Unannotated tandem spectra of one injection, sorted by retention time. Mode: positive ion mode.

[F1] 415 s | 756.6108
s (above 40% of base peak) | 369.3518 756.6078
m (10-40%) | 721.5742 370.3578 703.5620
w (below 10%) | 371.3560 335.2225 603.4743 685.5469 317.2103 525.4265 353.2329 739.5789

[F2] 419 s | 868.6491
s (above 40% of base peak) | 810.5969
m (10-40%) | 868.6391
w (below 10%) | 808.5853 184.0738

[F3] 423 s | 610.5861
s (above 40% of base peak) | 610.5829 369.3523
m (10-40%) | 355.0686 550.3862 59.0631 569.4465 370.3537
w (below 10%) | 221.0843 266.9953 490.2520 569.4221 593.5373 507.2569 489.2346

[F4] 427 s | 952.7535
s (above 40% of base peak) | 391.2838 369.3522
m (10-40%) | 401.1928 527.4450 502.4232 149.0235
w (below 10%) | 279.1599 917.7156 574.5183 167.0321 892.5944 261.1473

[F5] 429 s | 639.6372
s (above 40% of base peak) | 639.6386 88.1131
m (10-40%) | 534.5241
w (below 10%) | 552.5336 264.2700 622.3153 574.5153 516.5154 622.4136

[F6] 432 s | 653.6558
s (above 40% of base peak) | 653.6511 102.1281
m (10-40%) | 554.5338 536.5204 535.5199 556.4501 334.2487 265.2659 264.2618
w (below 10%) | 413.2889 370.3467 552.5119 335.2552 553.5431

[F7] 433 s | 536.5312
s (above 40% of base peak) | 536.5333 265.2719
m (10-40%) | 264.2702 266.2721 518.5184
w (below 10%) | 283.2854 519.1458 281.0490 282.2784 415.0286 253.2709 506.5375 503.0906 149.0448

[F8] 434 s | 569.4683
s (above 40% of base peak) | 569.4622 59.0626
m (10-40%) | 509.3876
w (below 10%) | 509.2283 492.3412

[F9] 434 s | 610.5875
s (above 40% of base peak) | 610.5867
m (10-40%) | 59.0632 369.3527
w (below 10%) | 534.5232 575.4958 264.2650 219.2054 264.2778 147.1184 243.2114 282.2751 490.2687

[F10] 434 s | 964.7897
s (above 40% of base peak) | 574.5113 964.7902
m (10-40%) | 413.2665

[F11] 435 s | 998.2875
s (above 40% of base peak) | 998.2866
m (10-40%) | 371.1003 355.0695 429.0863 445.1171 963.2498
w (below 10%) | 503.1059 341.0180 281.0508 519.1384 223.0631 266.9970 415.0414 725.1630

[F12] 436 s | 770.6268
s (above 40% of base peak) | 369.3524
w (below 10%) | 703.5591 617.4896 335.2202 317.2106 753.5618 685.5601 735.5903 717.5632 184.0745

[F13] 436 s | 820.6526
s (above 40% of base peak) | 762.5970
m (10-40%) | 820.6425 184.0725
w (below 10%) | 758.5004 760.5075

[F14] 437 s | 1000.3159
s (above 40% of base peak) | 965.2477 371.1006 355.0705 429.0873 445.1203 356.0701
m (10-40%) | 372.0997 373.1004 447.1181 357.0688 430.0880 431.0873 446.1218 505.1049

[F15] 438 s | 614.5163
s (above 40% of base peak) | 614.5123 369.3513
m (10-40%) | 100.1131 579.3708
w (below 10%) | 597.3918 563.3475 161.1315 295.0200 281.0148 579.5195

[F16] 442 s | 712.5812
s (above 40% of base peak) | 369.3508 712.5765
m (10-40%) | 367.3346 677.5593
w (below 10%) | 695.5627 671.2266 309.2092 291.1946 219.2085 175.1465 370.3493 383.3231 371.3624 273.2513

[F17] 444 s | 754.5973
s (above 40% of base peak) | 369.3517 754.5930
m (10-40%) | 719.5598
w (below 10%) | 613.5594 333.2057 351.2173 370.3523 701.5456 369.2309 737.5696 147.1164

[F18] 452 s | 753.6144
s (above 40% of base peak) | 753.6061 370.3563
m (10-40%) | 369.3520
w (below 10%) | 718.5416 736.5575 350.2081 736.5892 743.5553 59.0619 349.2025 233.2266 331.1938 700.5387 243.2119

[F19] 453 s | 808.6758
s (above 40% of base peak) | 808.6776
m (10-40%) | 88.1125
w (below 10%) | 790.6544 628.5974 603.5344 369.3497 749.4993 791.5919 749.5654 625.5381 184.0767 264.2649 790.6899 610.5894

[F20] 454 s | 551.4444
s (above 40% of base peak) | 369.3518
m (10-40%) | 551.4484
w (below 10%) | 183.1003 431.1683 165.0926 161.1281 469.3859 215.1734 189.1637 261.2595 257.2305

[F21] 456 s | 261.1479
s (above 40% of base peak) | 98.9757
m (10-40%) | 140.0024 159.0358 158.9951 160.0029 141.0007 99.9801 141.0415 219.0326
w (below 10%) | 226.1781 201.0511 116.9844 101.0066 71.9512

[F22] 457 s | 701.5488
s (above 40% of base peak) | 701.5430 383.3312
m (10-40%) | 369.3515
w (below 10%) | 685.4310 615.4957 573.4247 333.2263 319.2245

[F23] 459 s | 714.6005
s (above 40% of base peak) | 369.3512 714.6000
m (10-40%) | 551.3215
w (below 10%) | 495.2671 697.5793 311.2156 607.3820 439.2092 367.3303 679.5503 495.2532 495.2941 661.5611 135.1186

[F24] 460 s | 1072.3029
s (above 40% of base peak) | 1072.3073
m (10-40%) | 355.0704 371.1018 445.1192 1037.2701 429.0884
w (below 10%) | 503.1074 341.0174 281.0514 519.1394 664.4596 665.4581 577.1276 299.0640

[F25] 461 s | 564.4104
s (above 40% of base peak) | 547.3833 361.1863 564.4179
m (10-40%) | 370.3540 369.3496 193.0001 273.1901 120.9764 491.4103
w (below 10%) | 174.9858 221.1125 379.2026 165.0520

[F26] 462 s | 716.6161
s (above 40% of base peak) | 369.3513
m (10-40%) | 716.6133
w (below 10%) | 581.4951 663.5743

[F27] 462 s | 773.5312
s (above 40% of base peak) | 773.5333
m (10-40%) | 607.3927
w (below 10%) | 405.1944 383.3293 111.0931 184.0724 573.4228 577.3998 755.5164 741.5539 713.4916 702.4362 626.5041 617.4547

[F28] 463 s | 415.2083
s (above 40% of base peak) | 415.2097
m (10-40%) | 103.0895
w (below 10%) | 119.0845 256.9663 313.2079 303.0901 214.9495 397.3082

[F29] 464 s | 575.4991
s (above 40% of base peak) | 575.5048
w (below 10%) | 59.0646 263.2336 207.0986 313.2828 121.0979 59.0704 79.0584 245.2181 135.1198

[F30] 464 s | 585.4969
s (above 40% of base peak) | 585.4980
m (10-40%) | 59.0626 217.0838 195.0367 568.5342
w (below 10%) | 550.5115 283.2603 265.2540 385.3742 311.2502 267.2664 116.9657 421.0007 413.2670

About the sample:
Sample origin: Rattus norvegicus
Study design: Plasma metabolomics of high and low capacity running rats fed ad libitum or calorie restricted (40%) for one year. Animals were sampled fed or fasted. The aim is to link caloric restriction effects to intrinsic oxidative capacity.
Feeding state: Fast
Material: plasma
Genotype: high capacity runner
Time: 52 weeks of diet
Method: reversed phase LC-QTOF
Treatment: caloric restriction 40%
Title: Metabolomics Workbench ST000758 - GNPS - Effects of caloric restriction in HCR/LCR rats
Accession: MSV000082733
